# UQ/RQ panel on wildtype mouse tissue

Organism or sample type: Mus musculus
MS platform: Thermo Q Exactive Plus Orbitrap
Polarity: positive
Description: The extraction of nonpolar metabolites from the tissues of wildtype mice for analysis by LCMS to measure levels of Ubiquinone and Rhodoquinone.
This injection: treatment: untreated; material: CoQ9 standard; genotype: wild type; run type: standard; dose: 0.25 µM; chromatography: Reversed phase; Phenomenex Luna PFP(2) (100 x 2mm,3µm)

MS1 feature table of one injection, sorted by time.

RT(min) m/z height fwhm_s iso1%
3.43 669.419 1.8e4 4 32
3.58 702.414 2.0e4 10 -
3.69 647.460 3.1e4 4 -
3.87 629.551 3.1e4 127 -
3.88 906.604 2.1e4 17 36
3.90 757.468 1.9e4 6 -
3.90 889.567 1.8e4 10 -
3.91 905.596 3.5e4 32 -
3.91 773.441 2.9e4 5 -
3.91 686.409 2.2e4 6 -
3.92 801.697 1.7e4 10 -
3.93 813.672 1.6e4 14 -
3.95 811.605 2.6e4 15 -
3.96 790.636 2.6e4 9 -
3.98 605.546 1.8e4 15 -
4.00 762.604 3.7e4 21 -
4.00 812.640 2.2e4 8 -
4.01 768.554 2.2e4 12 -
4.03 840.553 2.5e4 15 -
4.03 841.532 1.8e4 5 -
4.04 806.570 2.9e4 19 -
4.05 604.523 2.3e4 6 -
4.05 896.740 2.1e4 4 -
4.07 780.559 3.0e4 7 51
4.09 798.667 2.6e4 3 -
4.09 604.533 2.3e4 8 -
4.09 834.606 2.1e4 21 -
4.10 605.398 3.6e4 4 -
4.10 730.554 3.6e4 2 -
4.10 670.411 3.5e4 9 -
4.10 726.451 3.3e4 6 -
4.10 917.708 3.2e4 4 -
4.10 611.352 3.2e4 5 22
4.10 833.443 2.8e4 7 45
4.10 735.316 2.8e4 7 -
4.10 743.424 2.5e4 7 -
4.10 683.432 2.3e4 2 -
4.10 622.421 2.3e4 7 -
4.10 721.295 2.1e4 10 60
4.10 721.491 2.1e4 9 -
4.10 643.358 2.0e4 6 -
4.10 839.669 2.0e4 5 -
4.10 845.527 1.8e4 3 -
4.10 731.422 1.8e4 22 -
4.10 749.326 1.7e4 10 -
4.11 734.574 4.0e4 14 -
4.11 855.755 3.9e4 6 -
4.11 782.570 3.8e4 15 63
4.11 631.637 3.4e4 9 -
4.11 617.510 3.3e4 4 -
4.11 879.762 3.3e4 4 -
4.11 618.618 3.1e4 31 32
4.11 881.750 3.0e4 3 62
4.11 935.730 2.7e4 4 -
4.11 917.721 2.7e4 6 -
4.11 838.633 2.6e4 4 -
4.11 661.444 2.5e4 4 -
4.11 861.480 2.4e4 13 -
4.11 746.579 2.2e4 6 -
4.11 637.394 2.1e4 18 -
4.11 807.578 2.1e4 16 -
4.11 719.335 2.0e4 10 -
4.11 801.500 2.0e4 7 -
4.11 705.511 2.0e4 10 -
4.11 691.471 1.8e4 6 -
4.12 684.561 1.7e4 4 -
4.12 854.725 1.7e4 2 -
4.13 771.589 2.0e4 6 -
4.13 778.213 1.8e4 2 -
4.13 878.504 1.6e4 12 -
4.15 723.507 3.0e4 16 -
4.15 918.151 2.4e4 2 -
4.15 694.017 2.3e4 9 -
4.15 618.419 2.3e4 6 -
4.15 740.554 2.0e4 10 -
4.15 861.115 2.0e4 2 -
4.15 749.542 1.8e4 4 -
4.16 890.797 3.9e4 2 -
4.16 912.743 3.7e4 6 -
4.16 765.552 3.4e4 9 -
4.16 764.546 3.3e4 10 72
4.16 832.631 3.2e4 17 -
4.16 914.795 3.1e4 4 -
4.16 666.446 2.9e4 10 -
4.16 693.530 2.8e4 4 -
4.16 640.544 2.8e4 5 -
4.16 776.589 2.7e4 6 -
4.16 605.412 2.7e4 5 -
4.16 687.555 2.5e4 4 -
4.16 935.568 2.2e4 3 -
4.16 738.626 2.2e4 6 -
4.16 662.442 1.9e4 9 -
4.16 720.560 1.8e4 3 -
4.17 780.564 3.5e4 5 -
4.17 870.723 3.1e4 4 -
4.17 774.438 3.1e4 9 -
4.17 930.647 3.0e4 2 -
4.17 698.540 2.7e4 4 -
4.17 731.576 2.7e4 8 -
4.17 682.478 2.6e4 12 -
4.17 916.792 2.3e4 7 -
4.17 876.792 2.1e4 25 -
4.17 876.647 1.9e4 8 -
4.17 756.556 1.7e4 12 -
4.17 818.606 1.7e4 4 -
4.17 801.489 1.7e4 10 -
4.17 613.502 1.7e4 9 -
4.17 795.570 1.7e4 4 -
4.17 718.533 1.7e4 9 -
4.18 606.478 3.5e4 7 39
4.18 873.617 3.3e4 3 -
4.18 840.670 3.1e4 5 72
4.18 723.042 3.0e4 12 -
4.19 753.500 3.6e4 34 52
4.19 817.612 1.9e4 8 -
4.19 710.491 1.9e4 13 -
4.20 829.595 3.8e4 3 -
4.20 809.598 3.7e4 12 55
4.20 830.619 2.7e4 7 72
4.20 626.497 2.5e4 14 -
4.20 846.624 2.4e4 14 -
4.20 733.563 2.3e4 18 -
4.20 889.649 2.2e4 3 -
4.20 745.572 2.1e4 7 -
4.20 868.144 2.1e4 11 -
4.21 728.587 3.5e4 12 -
4.21 643.534 3.4e4 24 -
4.21 864.630 3.3e4 4 -
4.21 807.571 3.3e4 9 -
4.21 670.529 3.0e4 18 -
4.21 694.028 2.8e4 11 -
4.21 619.962 2.7e4 11 -
4.21 745.584 2.6e4 9 -
4.21 752.068 2.6e4 13 -
4.21 781.084 2.5e4 17 -
4.21 635.990 2.5e4 8 -
4.21 750.527 2.5e4 4 -
4.21 714.556 2.4e4 18 -
4.21 782.567 2.2e4 6 -
4.21 845.612 2.2e4 4 -
4.21 881.139 2.2e4 4 -
4.21 608.482 2.1e4 4 -
4.21 967.677 1.8e4 9 -
4.21 824.104 1.7e4 6 -
4.22 874.801 3.4e4 11 -
4.22 665.011 3.0e4 10 -
4.22 684.560 3.0e4 7 -
4.22 701.539 2.8e4 19 -
4.22 820.609 2.3e4 15 -
4.22 900.795 2.2e4 7 -
4.22 710.589 2.1e4 7 -
4.22 861.500 2.0e4 14 -
4.22 968.697 1.7e4 3 -
4.22 798.551 1.6e4 12 -
4.23 703.399 3.5e4 12 -
4.23 742.570 3.2e4 10 -
4.23 836.593 2.4e4 6 -
4.23 988.700 1.9e4 14 -
4.23 854.584 1.9e4 2 -
4.23 769.590 1.7e4 10 -
4.24 880.628 3.9e4 10 -
4.24 772.610 3.8e4 7 -
4.24 874.631 3.2e4 6 80
4.24 910.158 3.1e4 2 -
4.24 947.686 3.1e4 6 -
4.24 630.479 3.0e4 14 -
4.24 781.602 2.3e4 10 -
4.24 954.716 2.0e4 6 -
4.24 613.508 1.9e4 23 -
4.24 610.504 1.9e4 10 -
4.25 605.396 3.7e4 10 -
4.25 659.522 3.2e4 12 -
4.25 624.547 3.0e4 2 -
4.25 816.654 3.0e4 11 -
4.25 631.473 2.9e4 6 -
4.25 801.622 2.8e4 10 -
4.25 969.687 2.7e4 5 -
4.25 833.604 2.4e4 4 -
4.25 802.612 2.2e4 9 -
4.25 795.542 2.1e4 20 -
4.25 779.574 2.0e4 7 -
4.25 768.623 1.9e4 5 -
4.26 839.664 3.5e4 2 -
4.26 655.383 3.4e4 45 -
4.26 649.442 3.3e4 15 -
4.26 640.544 3.3e4 6 -
4.26 776.580 2.9e4 12 -
4.26 831.623 2.6e4 9 -
4.26 811.587 2.6e4 6 -
4.26 729.553 2.3e4 25 -
4.26 617.501 2.2e4 15 -
4.26 746.563 2.2e4 10 -
4.26 743.436 2.1e4 15 37
4.26 873.765 1.9e4 15 -
4.26 849.614 1.8e4 6 -
4.26 960.727 1.7e4 5 -
4.26 899.662 1.7e4 3 -
4.26 973.720 1.6e4 6 -
4.27 879.285 4.0e4 10 44
4.27 809.591 3.8e4 7 -
